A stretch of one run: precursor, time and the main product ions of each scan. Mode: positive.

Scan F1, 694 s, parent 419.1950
+ up to 4%: 290.057 276.079 358.175 375.134 248.036 293.103 400.469
++ 4 to 15%: 247.038 308.134 292.039 263.064 309.104
+++ 15 to 50%: 291.078 402.151 373.194 275.103 374.142
++++ over 50%: 401.164

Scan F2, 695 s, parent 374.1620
+ up to 4%: 358.072 264.136 281.095 329.048 309.951 292.886
++ 4 to 15%: 263.089 357.165 309.130 328.178
+++ 15 to 50%: 356.111 292.084 290.202
++++ over 50%: 291.086

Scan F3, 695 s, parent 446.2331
+ up to 4%: 375.198 333.181
++ 4 to 15%: 318.208 401.190 299.097 429.204 290.118
+++ 15 to 50%: 419.212 428.217 188.127
++++ over 50%: 418.203

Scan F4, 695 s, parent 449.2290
+ up to 4%: 420.260 337.186 432.255 143.124 205.202 273.133 404.140 346.266
++ 4 to 15%: 280.143 403.294 290.136
+++ 15 to 50%: 171.073 431.197 319.113 336.184
++++ over 50%: 318.141 279.133

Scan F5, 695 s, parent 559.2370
+ up to 4%: 486.225 224.162 335.092 344.147 389.076 403.228 474.275 387.120 512.197 443.158 468.193 319.157 427.113 442.075 528.395 445.304 524.278
++ 4 to 15%: 542.266 530.224 515.220 432.198 513.230 488.305 412.187 447.385 516.276 428.099 318.155 188.040
+++ 15 to 50%: 532.282 446.159 514.300 540.206 431.219
++++ over 50%: 531.295 541.222

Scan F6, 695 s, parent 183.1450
+ up to 4%: 86.102
++ 4 to 15%: 127.142 156.060 70.030 139.116
++++ over 50%: 155.168 138.141

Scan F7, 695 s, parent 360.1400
+ up to 4%: 258.095 288.187 228.208 291.112 302.039 343.168 263.266 298.175 285.104 333.118 240.085 211.187
++ 4 to 15%: 257.081 313.191 290.140 314.095 316.181 315.091 243.100 318.033 245.050 289.222 272.150
+++ 15 to 50%: 299.126 332.075 283.106 341.143 342.155 239.077 301.063 331.168 230.008 317.154
++++ over 50%: 282.063 300.118 229.110

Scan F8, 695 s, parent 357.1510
++ 4 to 15%: 313.051 199.022 301.148 245.137 327.134 328.145 247.040 241.193 309.158 185.050 231.146 283.142 242.234 322.080 285.158 270.128 316.095 215.044 315.070 256.892 297.097 273.072 282.110 302.085 286.324 264.127 298.157
+++ 15 to 50%: 311.128 340.048 243.071 330.205 246.004 312.091 244.151
++++ over 50%: 329.173 339.121

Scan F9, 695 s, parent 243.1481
+ up to 4%: 186.045 225.082 202.195
++ 4 to 15%: 185.005 215.101 201.073 217.021 214.185 226.961
+++ 15 to 50%: 226.089 216.079 199.057 173.126
++++ over 50%: 172.063 200.138 198.035

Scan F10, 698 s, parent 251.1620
+ up to 4%: 223.160 82.039 234.125 165.052 222.084 86.035 176.976
++ 4 to 15%: 94.081 233.078 206.209 195.072 151.076 149.090
+++ 15 to 50%: 139.166
++++ over 50%: 205.160

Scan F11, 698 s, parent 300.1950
+ up to 4%: 271.154 145.077 227.156 216.161 156.112 184.131 282.142 213.123 159.111 284.027 242.151
++ 4 to 15%: 239.137 171.104 185.089 256.206 203.124
+++ 15 to 50%: 229.146 283.151 217.080 183.137
++++ over 50%: 215.114

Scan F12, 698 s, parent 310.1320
++ 4 to 15%: 291.147 251.095 166.053 280.170 155.987 194.114 300.111 195.117 197.066 232.971 178.049 261.088 165.153 235.061 269.158 168.037 213.132 236.201 212.045 294.102 237.118
+++ 15 to 50%: 254.174 283.049 263.110 293.132 292.171 265.184 268.110 196.057 267.050 299.037 169.053 264.128 266.096
++++ over 50%: 281.070 282.080

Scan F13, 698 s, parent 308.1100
+ up to 4%: 233.121 179.036 253.189 191.015 259.960 251.217 248.074 252.002 221.097
++ 4 to 15%: 298.066 290.164 291.134 279.198 262.176 264.972 266.045 261.078
+++ 15 to 50%: 299.118 263.129
++++ over 50%: 281.110 280.087

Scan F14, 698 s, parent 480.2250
+ up to 4%: 435.242 426.174 434.156 349.160 445.127 433.189 295.131 437.174
++ 4 to 15%: 462.205 444.177 415.167 461.220 463.167 451.195 453.150 452.200 336.188
++++ over 50%: 414.233

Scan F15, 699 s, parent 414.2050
+ up to 4%: 397.115 257.079 279.188
++ 4 to 15%: 396.206 357.217 256.121 301.135
+++ 15 to 50%: 284.087
++++ over 50%: 283.152 255.111

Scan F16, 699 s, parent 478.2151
++ 4 to 15%: 462.135 389.141 363.137 443.068 431.243 320.185 332.123 333.230 390.136 449.119 350.156 406.156 319.093 373.316 346.158 418.165 351.343 358.289 380.131 365.131 353.109 404.165 349.337 375.176
+++ 15 to 50%: 433.189 435.260 442.067 432.214 430.149 434.279 412.281 335.218
++++ over 50%: 460.195 450.167 461.184 451.137

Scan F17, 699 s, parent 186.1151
+ up to 4%: 144.069 168.053 145.047
++ 4 to 15%: 169.059 117.112 159.069 141.107
+++ 15 to 50%: 143.061
++++ over 50%: 158.072

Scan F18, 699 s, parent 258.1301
+ up to 4%: 211.239 188.087 210.195 187.103 173.135 197.158 216.097 231.028
++ 4 to 15%: 199.119 228.109 239.133 213.049 198.097 229.106 222.147 200.155 241.071 172.162
+++ 15 to 50%: 186.124 230.070
++++ over 50%: 212.114 240.109

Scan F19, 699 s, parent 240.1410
+ up to 4%: 196.081 169.099 185.110 170.065 221.163 173.099
++ 4 to 15%: 211.176 223.118 198.087 160.049 184.102 195.144 197.115 194.143
+++ 15 to 50%: 222.102 172.075 213.061
++++ over 50%: 212.090

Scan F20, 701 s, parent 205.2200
+ up to 4%: 134.143 174.126 175.125
++ 4 to 15%: 135.153 150.057 132.069 189.110 108.074 118.088 147.073 136.128 171.098 161.195 81.066 172.088 123.032 84.088 96.133
+++ 15 to 50%: 170.101 163.086 187.150 177.178 98.096 122.081 160.152 176.164 162.123 164.084 148.121 178.129 94.062 121.087
++++ over 50%: 149.052 188.123 146.091 120.075

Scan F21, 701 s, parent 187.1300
+ up to 4%: 109.077 132.134 85.087 172.143 171.097
++ 4 to 15%: 146.092 145.052 170.067 131.107 158.055 130.167 142.085 160.065 159.027 117.128
++++ over 50%: 144.057

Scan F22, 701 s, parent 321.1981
+ up to 4%: 247.135 129.055 110.084 208.870
++ 4 to 15%: 276.117 304.102 257.181 166.106 265.116
+++ 15 to 50%: 208.128
++++ over 50%: 303.185 275.163 128.063

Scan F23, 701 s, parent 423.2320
+ up to 4%: 380.198 307.222 349.075 359.152 394.104 334.138 379.195 264.040 293.186 263.267 406.934 369.230 346.184 311.114
++ 4 to 15%: 395.166 377.178 404.315 396.230 345.177 292.228 378.219 388.294 305.271 294.081 393.074 358.110 376.161 279.158
+++ 15 to 50%: 387.185 357.132 406.200
++++ over 50%: 405.169

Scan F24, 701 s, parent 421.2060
++ 4 to 15%: 378.215 392.038 293.008 323.120 379.142 347.148 306.954 357.126 339.302 361.029 290.104 358.202 308.946 386.317 348.118 362.023 362.911 277.139 277.985 323.906 206.916 284.164 250.014 185.031 214.261 374.213
+++ 15 to 50%: 404.112 373.081 391.168 375.173 376.179 394.133 291.969 377.153
++++ over 50%: 403.165 393.165

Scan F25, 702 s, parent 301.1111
+ up to 4%: 240.040 176.988 230.148 172.162 183.068 229.103 260.069 228.155 243.118 227.082 212.080 234.094 218.197 270.165
++ 4 to 15%: 256.153 257.141 255.143 188.083 259.136 284.034 187.144 263.972 258.156 226.124 252.038 186.050 238.086 244.079 245.144 271.127
+++ 15 to 50%: 282.208 283.160 272.082 254.152 274.076
++++ over 50%: 273.101

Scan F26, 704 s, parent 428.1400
+ up to 4%: 399.355 409.182 290.165 381.308 410.180 411.176 385.099 267.061
++ 4 to 15%: 384.131 401.089 292.061
+++ 15 to 50%: 400.117 291.077 383.163
++++ over 50%: 382.112

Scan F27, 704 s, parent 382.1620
+ up to 4%: 300.215 247.083 325.121 311.116 326.064 261.998 337.172 273.053 234.072 274.093 260.049 312.102
++ 4 to 15%: 233.062 365.091 261.036 314.116 235.054 272.072 356.189 327.119 339.130 353.088
+++ 15 to 50%: 355.134 364.088
++++ over 50%: 354.115

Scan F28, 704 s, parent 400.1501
+ up to 4%: 381.263 309.026 183.070
++ 4 to 15%: 292.084 383.980
+++ 15 to 50%: 383.116
++++ over 50%: 382.141 291.088

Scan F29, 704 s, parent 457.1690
+ up to 4%: 408.135 428.123 429.130 410.144
++ 4 to 15%: 440.137 313.182 438.226 392.146 421.174
+++ 15 to 50%: 391.160
++++ over 50%: 439.207

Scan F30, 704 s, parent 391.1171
+ up to 4%: 373.074 323.162 147.151 129.980 363.141 154.063 226.179
++ 4 to 15%: 175.103 143.106 128.081 346.971 153.082 171.927
+++ 15 to 50%: 346.137 171.059 245.146 199.027
++++ over 50%: 345.192 244.152 198.104

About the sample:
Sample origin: Trichophyton erinacei
MS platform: Orbitrap Fusion
Sample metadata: medium: Sabouraud dextrose broth; extract: HP-20 resin, acetone eluate; strain: IMI 101051; material: culture broth extract
Title: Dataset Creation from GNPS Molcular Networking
